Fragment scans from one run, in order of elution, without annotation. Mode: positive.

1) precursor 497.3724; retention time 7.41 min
++++ (60-100%): 345.2383
++ (5-25%): 495.3497 355.2606 346.2430 313.2512 203.1404 158.9634
+ (0-5%): 481.3633 356.2953 327.2213 229.1950 226.9588 181.1144 180.1077

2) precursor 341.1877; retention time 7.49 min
++++ (60-100%): 289.1054 223.0596 211.0604 193.0512 166.0226 165.0195 153.0157 145.0952
+++ (25-60%): 214.1269 202.0485 143.0206 134.1090 123.1288 111.0810

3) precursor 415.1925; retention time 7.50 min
++++ (60-100%): 347.1932
+++ (25-60%): 348.1977 159.1164 109.0654
++ (5-25%): 375.1639 345.1733 344.2200 327.2138 205.1770 152.1428 150.1272 115.0380 110.0703 97.9701

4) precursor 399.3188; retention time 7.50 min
++++ (60-100%): 341.1765
+++ (25-60%): 342.1822 287.1241 194.9287 193.0881 193.0576 189.0196 145.1000 113.0932 107.9633
++ (5-25%): 360.1975 224.0061 219.0652 117.0640

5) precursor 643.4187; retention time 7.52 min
++++ (60-100%): 341.1770
+++ (25-60%): 342.1792
++ (5-25%): 641.3853 395.3104 369.2201 362.2436 359.1911 356.2278 347.1993 343.1826 339.1613 299.1500 121.0966 107.0841

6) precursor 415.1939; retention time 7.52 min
++++ (60-100%): 347.1938
++ (5-25%): 395.3935 367.2952 355.2249 348.1930 346.8797 343.2198 340.2765 265.2541 243.1026 150.1244 150.0730 145.0999 135.1156

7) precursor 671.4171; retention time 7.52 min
++++ (60-100%): 347.1934
+++ (25-60%): 671.4240 649.4009 348.1984
++ (5-25%): 580.2744 402.9563 377.1940 357.2308 355.2222 348.2600 311.2524 243.2019 214.9634 133.0876

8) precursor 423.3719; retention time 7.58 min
++++ (60-100%): 123.1155 119.0848
+++ (25-60%): 227.9895 187.1518 173.1303 163.1459 159.1150 146.1063 145.1007 135.1150 133.0998 127.1068 109.1006 107.0864

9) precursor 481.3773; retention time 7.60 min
++++ (60-100%): 329.2433 191.1017
+++ (25-60%): 313.2484
++ (5-25%): 463.3598 331.2538 330.2450 314.2501 192.1064
+ (0-5%): 464.3554 397.3081

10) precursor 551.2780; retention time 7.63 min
++++ (60-100%): 533.2538
+++ (25-60%): 535.2479 534.2506 313.2500 278.9196 272.0982 197.0796
++ (5-25%): 548.2628 460.2475 315.1339 295.1438 285.1254 251.1587 230.0996

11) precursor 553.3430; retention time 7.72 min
++++ (60-100%): 550.2485 523.2642 339.2688 245.1245 191.1796
+++ (25-60%): 551.2593 550.2829 493.3143 459.2417 439.3072 413.2135 299.2060 195.1071 178.0929

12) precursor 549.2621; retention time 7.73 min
++++ (60-100%): 521.2524 503.2656 443.2532 413.2364 301.1024
+++ (25-60%): 481.3590 415.2834 415.1212 370.2162 334.0615 311.1551 293.1743 215.1801 200.9494

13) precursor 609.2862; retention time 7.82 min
++++ (60-100%): 591.2565
+++ (25-60%): 592.2614 577.2430 559.2252 550.2439 531.2352
++ (5-25%): 593.2637 563.2591 549.2594 532.2419 517.2224 487.2128 347.1929 221.1440

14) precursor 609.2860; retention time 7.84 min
++++ (60-100%): 591.2642
+++ (25-60%): 592.2674 559.2354 551.2663 550.2527 531.2346 517.2404 200.9482
++ (5-25%): 560.2488 336.9190 325.2121 311.2671 122.9479 113.0764

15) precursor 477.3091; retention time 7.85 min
++++ (60-100%): 311.2365
+++ (25-60%): 475.3610 475.3249 395.2914 379.2152 373.2126 327.2325 313.2435 312.2334 310.9055 305.2431 238.9258 192.1023 165.0913

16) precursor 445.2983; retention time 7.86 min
++++ (60-100%): 347.2504 99.0439
+++ (25-60%): 318.2232
++ (5-25%): 443.2859 349.2542 348.2546 316.2082 306.2138 305.2081 304.2115 180.0847 136.0753 128.9578 100.0452

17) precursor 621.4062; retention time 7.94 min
++++ (60-100%): 563.3466
+++ (25-60%): 564.3515 349.2157
++ (5-25%): 565.3425 538.2630 535.3521 516.2138 471.1391 359.1860 350.2079 347.1963 343.1899 330.9071 161.1362

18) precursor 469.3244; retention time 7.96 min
++++ (60-100%): 420.7223 325.2258 320.2062 194.9342 180.1353 128.0530 124.0801
+++ (25-60%): 450.3909 406.2390 319.2134 313.1866 292.8873 226.9529 109.1015

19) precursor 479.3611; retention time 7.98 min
++++ (60-100%): 327.2279
+++ (25-60%): 439.3139 328.2260
++ (5-25%): 461.3484 420.3112 329.2537 327.2757 312.2407 256.1866 179.1461 176.1091 131.0912 111.0226 107.9697

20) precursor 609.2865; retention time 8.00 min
++++ (60-100%): 591.2592
+++ (25-60%): 592.2554 531.2345
++ (5-25%): 606.3984 593.2559 563.2864 559.2299 551.2610 550.2598 549.2391 532.2415 522.2664 515.2348 200.9505

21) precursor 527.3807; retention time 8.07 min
++++ (60-100%): 525.2734 495.2901 457.2460 457.2162 379.2838 373.9000 373.1230 361.2326 327.2133 304.2069 286.9399 274.0184 249.1376 221.2115

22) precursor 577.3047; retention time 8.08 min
++++ (60-100%): 307.1259
+++ (25-60%): 308.1335 293.1458
++ (5-25%): 575.3754 540.3594 392.1862 314.9780 287.1928 230.9242 199.1158 167.0786 141.0719 121.1097 119.0864

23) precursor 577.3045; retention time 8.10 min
++++ (60-100%): 307.1255
+++ (25-60%): 308.1268 293.1491
++ (5-25%): 541.3670 444.2826 307.1784 301.1322 295.1597 294.1441 208.0803 172.0855 167.0811 159.0810 119.0849

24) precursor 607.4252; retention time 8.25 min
++++ (60-100%): 200.9523
+++ (25-60%): 605.1360 589.4083 515.3528 473.2943 407.1756 402.2480 376.2414 361.2646 351.2279 336.9194 323.2095 227.9559 226.9444

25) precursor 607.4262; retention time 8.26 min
++++ (60-100%): 200.9496
+++ (25-60%): 605.3362 515.3449 401.2255 335.2110 310.9163 288.9346 262.1555 236.2266
++ (5-25%): 605.2432 538.2631 471.2006 405.0296 188.1591

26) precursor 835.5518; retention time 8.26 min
++++ (60-100%): 429.2619
+++ (25-60%): 430.2624 226.9498
++ (5-25%): 566.9206 493.1771 456.1929 431.0115 430.9289 421.2625 388.1818 362.9286 288.9132 278.2792 247.9400

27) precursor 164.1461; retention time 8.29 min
++++ (60-100%): 135.1022
+++ (25-60%): 134.0946
++ (5-25%): 164.1440 149.9490 149.1143 148.1123 136.1195 133.0810 121.0883 120.0741

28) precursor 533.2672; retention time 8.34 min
++++ (60-100%): 516.2474 515.2474
+++ (25-60%): 279.2261
++ (5-25%): 531.4216 531.3711 517.2819 505.2585 477.2762 458.2221 403.3285 380.1340 327.1600 313.2081 123.0472

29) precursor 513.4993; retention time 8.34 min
++++ (60-100%): 257.2461
+++ (25-60%): 258.2485 240.2341 103.0744 95.0863
++ (5-25%): 409.2616 301.2077 276.2604 275.2555 239.2354 185.1461 153.1282 123.1130 109.0990

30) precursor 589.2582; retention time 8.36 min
++++ (60-100%): 587.2319
+++ (25-60%): 543.2443 533.2550
++ (5-25%): 577.2254 570.2037 562.6960 545.2518 511.2151 483.2209 450.3408 375.0563 369.2283 226.9438 134.1091

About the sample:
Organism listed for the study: Scleractinia
MS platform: maXis
Study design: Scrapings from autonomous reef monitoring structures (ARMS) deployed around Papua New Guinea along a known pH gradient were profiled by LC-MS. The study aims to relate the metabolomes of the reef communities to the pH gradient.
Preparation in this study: Scrapings from ARMS units extracted and analysed by LC-MS/MS on a Bruker maXis qTOF.
Method: maXis qTOF LC-MS
Setting: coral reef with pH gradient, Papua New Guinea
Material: ARMS unit scrapings
Project: Papua New Guinea pH gradient ARMS
